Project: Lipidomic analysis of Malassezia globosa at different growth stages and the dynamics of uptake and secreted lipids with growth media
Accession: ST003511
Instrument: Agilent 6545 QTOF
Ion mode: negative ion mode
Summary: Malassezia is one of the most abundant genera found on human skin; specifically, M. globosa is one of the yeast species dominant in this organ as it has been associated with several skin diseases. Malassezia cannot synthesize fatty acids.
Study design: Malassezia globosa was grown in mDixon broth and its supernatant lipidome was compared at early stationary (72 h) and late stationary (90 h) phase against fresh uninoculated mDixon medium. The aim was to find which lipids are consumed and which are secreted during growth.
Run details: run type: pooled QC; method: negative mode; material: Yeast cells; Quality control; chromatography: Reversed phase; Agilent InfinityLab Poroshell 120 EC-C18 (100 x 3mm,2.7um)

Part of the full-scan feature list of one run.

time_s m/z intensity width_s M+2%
1117 158.976 1.0e3 2 -
1118 187.004 1.9e3 7 -
1118 460.315 2.8e3 28 -
1119 219.028 1.1e3 8 -
1119 1217.134 1.6e3 8 -
1121 221.024 1.0e3 5 -
1122 134.895 1.5e3 2 -
1122 1220.134 1.5e3 8 -
1122 105.017 1.3e3 5 -
1122 1160.168 1.2e3 5 -
1122 458.317 1.1e3 14 -
1122 1158.171 1.8e3 6 -
1122 1157.168 1.5e3 5 -
1123 490.319 1.0e3 21 -
1124 461.330 1.2e3 7 -
1125 156.014 1.4e3 5 -
1125 231.016 1.0e3 4 -
1126 116.025 1.0e3 3 -
1127 490.312 1.2e3 3 -
1127 204.997 1.1e3 3 -
1127 445.318 2.2e3 10 -
1128 1374.324 2.8e3 4 -
1128 233.009 2.4e3 6 -
1128 1305.333 1.4e3 5 99
1128 453.292 1.0e3 4 -
1128 457.300 1.0e3 8 -
1129 1405.330 1.0e3 4 -
1129 186.007 1.6e3 6 -
1131 725.644 1.1e3 8 -
1131 297.049 1.3e3 4 -
1132 1346.275 1.9e3 5 -
1132 1348.272 1.7e3 4 -
1132 218.052 1.1e3 4 -
1133 1347.274 1.6e3 5 -
1133 1345.274 1.4e3 6 -
1135 297.154 1.2e3 8 -
1135 1012.878 2.5e3 6 -
1136 312.173 1.2e3 5 -
1136 1027.869 1.1e3 8 -
1137 161.005 1.0e3 4 -
1138 157.015 1.8e3 8 -
1138 201.022 1.2e3 6 -
1138 177.002 1.0e3 10 -
1139 186.008 1.7e3 3 -
1139 461.332 1.1e3 5 -
1139 168.836 1.1e3 7 -
1140 1175.779 1.2e3 17 -
1141 102.005 1.1e3 12 -
1141 149.004 1.3e3 7 -
1142 231.015 1.2e3 6 -
1142 1221.134 1.9e3 7 -
1142 381.233 1.1e3 6 -
1144 147.009 1.9e3 11 -
1144 340.204 1.1e3 3 -
1144 175.004 3.0e3 30 -
1144 1222.133 1.3e3 7 -
1145 461.329 1.3e3 6 -
1145 248.024 1.2e3 5 -
1146 190.019 1.5e3 11 -
1146 206.015 1.6e3 1 -
1146 156.014 1.5e3 5 -
1146 234.026 1.4e3 6 -
1146 134.894 1.1e3 6 -
1147 128.999 1.3e3 2 -
1148 680.622 1.1e3 5 -
1148 157.014 1.9e3 7 -
1148 129.021 1.7e3 6 -
1149 203.016 2.1e3 28 -
1149 1161.167 1.2e3 13 -
1149 248.971 1.6e3 20 -
1149 559.309 1.2e3 2 -
1149 490.321 1.0e3 3 -
1150 163.004 1.3e3 5 -
1150 1310.124 1.2e3 6 -
1151 1311.128 1.2e3 6 -
1152 207.010 1.3e3 10 -
1153 192.015 1.0e3 2 -
1153 166.042 1.0e3 5 -
1154 240.061 1.8e3 4 -
1154 502.325 1.0e3 7 -
1154 1537.358 1.9e3 4 -
1155 1541.357 1.5e3 5 -
1155 241.057 1.4e3 2 -
1155 314.080 1.2e3 4 -
1155 224.029 1.1e3 6 -
1156 174.024 1.4e3 2 -
1156 501.312 1.1e3 7 -
1156 104.021 1.1e3 4 -
1157 982.990 1.7e3 14 -
1157 248.025 1.1e3 9 -
1157 118.001 1.0e3 14 -
1158 1097.201 1.2e3 6 -
1158 248.961 1.1e3 3 -
1158 128.001 1.2e3 10 -
1158 560.332 1.1e3 3 -
1159 102.006 1.3e3 7 -
1159 1502.156 1.1e3 9 -
1160 104.001 1.5e3 2 -
1161 146.012 2.1e3 6 -
1162 249.021 1.0e3 15 -
1162 475.306 1.0e3 4 -
1162 133.009 2.0e3 7 -
1162 416.326 1.8e3 8 -
1162 193.011 1.1e3 4 -
1163 490.315 1.1e3 1 -
1163 428.307 1.0e3 29 -
1163 219.029 1.1e3 5 -
1164 1249.220 1.0e3 6 -
1164 460.333 1.1e3 9 -
1164 1161.168 2.4e3 7 31
1165 128.999 1.6e3 5 -
1166 170.833 1.3e3 3 -
1166 145.049 1.2e3 6 -
1166 297.154 1.1e3 3 -
1166 453.292 1.0e3 7 -
1167 218.928 1.6e3 7 -
1167 461.330 1.6e3 12 -
1167 174.024 1.0e3 4 -
1168 112.006 1.4e3 1 -
1168 223.028 1.2e3 10 -
1168 186.956 1.2e3 9 -
1168 113.003 1.6e3 2 -
1169 139.007 1.9e3 3 -
1169 265.149 1.6e3 4 -
1169 513.329 1.5e3 19 -
1169 712.580 1.9e3 6 -
1169 462.331 1.1e3 4 -
1170 530.321 2.4e3 36 -
1170 811.576 1.8e3 5 37
1170 730.567 1.1e3 5 -
1170 176.019 1.1e3 5 -
1170 824.632 1.1e3 5 -
1170 516.324 2.7e3 51 -
1170 429.304 1.7e3 27 -
1170 810.579 1.1e3 4 -
1170 501.308 1.1e3 9 -
1171 757.567 1.3e3 5 -
1171 825.629 1.6e3 6 -
1171 474.314 1.5e3 4 -
1172 255.234 1.5e3 3 -
1172 490.319 1.1e3 19 -
1173 116.928 1.4e3 5 -
1173 187.004 1.4e3 5 -
1173 118.000 1.1e3 8 -
1174 139.007 1.8e3 5 -
1174 478.321 1.2e3 9 -
1174 162.007 1.3e3 2 -
1175 104.997 2.4e3 11 -
1175 460.315 2.6e3 46 -
1175 459.315 2.0e3 51 -
1176 559.328 1.3e3 26 -
1176 1381.352 1.9e3 3 46
1176 335.013 1.3e3 12 -
1176 182.988 1.3e3 3 -
1176 1423.343 1.1e3 4 97
1177 156.014 1.0e3 6 -
1177 1448.345 2.0e3 4 -
1177 1379.353 1.3e3 5 -
1177 462.314 1.8e3 17 -
1177 1501.157 1.1e3 17 -
1178 1442.186 1.0e3 8 -
1180 725.643 1.3e3 9 -
1180 593.132 1.1e3 5 -
1181 415.321 1.7e3 24 -
1181 1306.299 1.1e3 8 -
1182 128.002 1.0e3 7 -
1183 187.004 2.4e3 6 -
1183 1419.293 2.4e3 5 105
1183 457.299 1.4e3 6 -
1183 218.053 1.2e3 5 -
1183 1307.298 1.2e3 7 -
1184 291.052 1.1e3 6 -
1184 233.009 2.1e3 10 -
1184 232.013 1.5e3 7 -
1184 204.997 2.0e3 6 -
1184 219.050 1.7e3 6 -
1184 105.017 1.3e3 4 -
1185 142.925 1.4e3 2 -
1185 204.000 1.2e3 6 -
1185 186.007 2.2e3 4 -
1186 694.638 1.2e3 5 -
1186 1027.868 1.0e3 19 -
1190 726.648 1.0e3 5 -
1191 593.132 1.2e3 5 -
1192 219.028 1.2e3 5 -
1192 235.023 1.1e3 23 -
1193 312.173 1.0e3 8 -
1194 163.004 1.2e3 6 -
1195 201.022 1.0e3 3 -
1195 223.029 3.0e3 5 -
1195 1612.377 2.0e3 4 95
1195 559.328 1.1e3 12 -
1196 149.007 1.5e3 6 -
1196 607.460 1.1e3 8 -
1196 157.013 1.8e3 10 -
1196 105.017 1.0e3 7 -
1196 1611.376 1.6e3 5 -
1196 314.080 1.4e3 3 -
1197 146.012 1.4e3 7 -
1197 461.331 1.2e3 16 -
1197 339.328 1.2e3 4 -
1197 297.048 1.1e3 8 -
1197 118.996 1.3e3 11 -
1198 234.026 1.4e3 4 -
1199 265.149 1.5e3 16 -
1200 248.971 1.3e3 9 -
1200 340.204 1.2e3 9 -
1201 326.189 1.7e3 5 -
1201 173.007 1.1e3 3 -
1202 175.003 2.7e3 9 -
1202 248.024 1.1e3 4 -
1203 459.316 1.9e3 34 -
1203 105.017 1.2e3 4 -
1205 157.011 1.5e3 5 -
1206 133.009 2.2e3 5 -
1206 1176.781 1.0e3 4 -
1208 593.131 1.1e3 3 -
1209 112.006 1.2e3 6 -
1209 490.318 1.1e3 27 -
1210 102.005 1.1e3 5 -
1210 513.328 1.1e3 8 -
1210 825.629 1.6e3 2 -
1210 248.972 1.2e3 2 -
1212 218.928 1.5e3 10 -
1213 461.331 1.8e3 11 -
1213 157.015 1.4e3 12 -
1214 175.021 1.0e3 8 -
1214 1441.190 1.1e3 13 76
1216 462.314 1.5e3 21 -
1216 147.009 1.7e3 15 -
1217 531.318 2.2e3 31 -
1217 173.009 1.0e3 3 -
1218 559.327 1.2e3 2 -
1218 128.998 1.0e3 3 -
1219 192.015 1.1e3 2 -
1219 103.002 3.0e3 14 -
1220 190.019 1.5e3 6 -
1220 157.014 1.5e3 8 -
1221 1522.363 1.8e3 4 -
1221 1453.375 1.2e3 4 -
1221 255.233 1.2e3 11 -
1221 139.007 1.6e3 2 -
1221 461.330 1.3e3 3 -
1222 113.003 1.6e3 3 -
1222 163.003 1.6e3 2 -
1222 162.007 1.1e3 4 -
1223 204.018 1.8e3 37 -
1223 530.321 1.7e3 31 -
1224 203.016 1.7e3 7 -
1224 415.320 1.6e3 51 -
1225 312.173 1.0e3 9 -
1226 460.315 2.4e3 27 -
1226 116.928 1.3e3 3 -
1226 762.603 1.2e3 10 -
1227 104.997 1.7e3 9 -
1227 517.321 1.6e3 21 -
1227 207.010 1.3e3 13 -
1227 1382.316 2.0e3 5 -
1228 1496.308 1.5e3 5 -
1228 297.048 1.5e3 5 -
1228 429.304 2.0e3 30 -
1228 1493.312 1.5e3 6 105
1229 1379.317 1.7e3 6 -
1229 1383.316 1.5e3 6 36
1229 371.067 1.4e3 5 -
1229 309.175 1.1e3 8 -
1230 132.013 1.2e3 10 -
1230 186.956 1.1e3 2 -
1230 461.330 1.4e3 6 -
1231 104.001 1.1e3 6 -
1232 112.007 1.1e3 4 -
1232 102.005 1.3e3 4 -
1232 490.312 1.2e3 5 -
1233 156.014 1.4e3 1 -
1233 233.009 2.5e3 6 -
1234 191.000 1.3e3 7 -
1234 944.697 1.0e3 4 -
1234 945.198 2.2e3 3 -
1234 275.057 1.2e3 5 -
1235 187.003 2.6e3 6 -
1235 219.049 2.3e3 9 -
1235 1685.396 2.1e3 4 -
1235 231.014 1.5e3 2 -
1235 218.053 1.4e3 7 -
1235 429.268 1.2e3 4 -
1235 232.012 1.7e3 6 -
1235 290.055 1.6e3 6 -
1235 474.316 1.6e3 7 -
1235 185.011 1.3e3 3 -
1235 261.004 1.2e3 7 -
1236 204.001 1.9e3 7 -
1236 186.007 1.5e3 10 -
1236 274.060 1.3e3 3 -
1236 783.564 1.3e3 9 -
1236 291.051 1.7e3 6 -
1236 457.300 1.5e3 12 -
1236 447.315 1.5e3 20 -
1236 115.001 1.4e3 5 -
1236 157.012 1.2e3 1 -
1236 104.021 1.1e3 4 -
1237 543.317 1.2e3 8 -
1238 218.032 1.1e3 5 -
1239 105.017 1.7e3 7 -
1240 202.999 1.1e3 1 -
1244 447.311 1.1e3 3 -
1244 337.206 2.4e3 3 -
1245 136.892 1.0e3 3 -
1246 257.937 1.1e3 7 -
1247 142.925 1.1e3 4 -
1249 461.333 1.1e3 4 -
1250 128.001 1.1e3 17 -
1250 162.007 1.0e3 20 -
1251 415.308 1.3e3 4 -
1251 559.328 1.1e3 15 -
1252 149.005 1.2e3 2 -
1252 186.956 1.1e3 3 -
1252 265.147 1.1e3 3 -
1252 339.328 1.0e3 4 -
1253 102.006 1.1e3 4 -
1253 234.027 1.2e3 20 -
1253 461.330 1.1e3 6 -
1254 157.013 1.2e3 10 -
1254 190.019 1.5e3 7 -
1255 147.009 1.7e3 11 -
1255 235.023 1.2e3 13 -
1256 207.010 1.2e3 2 -
1257 116.929 1.4e3 5 -
1258 265.149 1.2e3 9 -
1259 206.013 1.1e3 2 -
1259 297.154 1.1e3 7 -
1260 532.320 1.2e3 23 -
1260 163.004 1.2e3 6 -
1261 381.233 1.1e3 5 -
1261 1527.388 1.0e3 4 -
1261 157.014 1.5e3 2 -
1261 559.326 1.2e3 16 -
1261 425.260 1.1e3 5 -
1261 558.333 1.1e3 13 -
1262 1596.383 1.6e3 5 -
1262 104.001 1.5e3 4 -
1262 1528.393 1.3e3 5 80
1262 170.833 1.2e3 4 -
1263 429.304 1.7e3 24 -
1263 490.319 1.3e3 9 -
1263 202.019 1.2e3 5 -
1264 175.004 1.7e3 8 -
1264 235.023 1.0e3 6 -
1264 415.319 1.8e3 44 -
1265 156.014 1.2e3 7 -
1265 281.250 1.2e3 2 -
1266 146.012 1.6e3 7 -
1266 284.268 1.4e3 4 -
1266 248.972 1.0e3 13 -
1267 825.630 1.4e3 29 -
1268 139.007 1.5e3 2 -
1268 118.996 1.2e3 3 -
1268 513.329 1.3e3 3 -
1268 593.131 1.0e3 4 -
1269 240.061 1.6e3 4 -
1269 149.006 1.2e3 8 -
1269 1759.414 1.3e3 4 -
1269 1457.335 2.1e3 5 -
1269 1568.331 1.8e3 6 -
1269 1570.331 1.5e3 5 -
1269 371.067 1.3e3 6 -
1269 241.058 1.1e3 5 -
1269 112.007 1.0e3 5 -
1270 756.628 1.2e3 6 -
1270 1760.415 2.0e3 4 91
1270 530.321 1.8e3 34 -
1270 297.047 1.8e3 6 -
1270 255.233 1.0e3 4 -
1270 1567.328 1.4e3 5 -
1270 1458.335 1.4e3 5 -
1270 1571.331 1.1e3 6 46
1271 1569.329 1.9e3 5 -
1271 1453.336 2.0e3 5 -
1272 102.005 1.4e3 4 -
1272 186.956 1.0e3 12 -
1273 747.617 1.1e3 11 -
1273 206.014 1.1e3 4 -
1274 462.314 1.6e3 21 -
1274 204.017 1.9e3 2 -
1274 189.022 1.1e3 3 -
1275 824.633 1.2e3 11 -
1276 133.009 1.5e3 9 -
1276 501.307 1.1e3 17 -
1278 218.031 1.0e3 4 -
1280 134.895 1.5e3 4 -
1280 471.333 1.3e3 4 -
1281 291.051 1.9e3 7 -
1281 204.000 2.9e3 7 -
1281 458.315 2.1e3 5 -
1281 543.317 1.4e3 6 -
1281 313.079 1.4e3 4 -
1281 783.564 1.0e3 13 -
1281 232.013 2.1e3 9 -
1281 456.303 2.0e3 4 -
1281 1455.337 1.3e3 4 -
1282 223.028 2.6e3 5 -
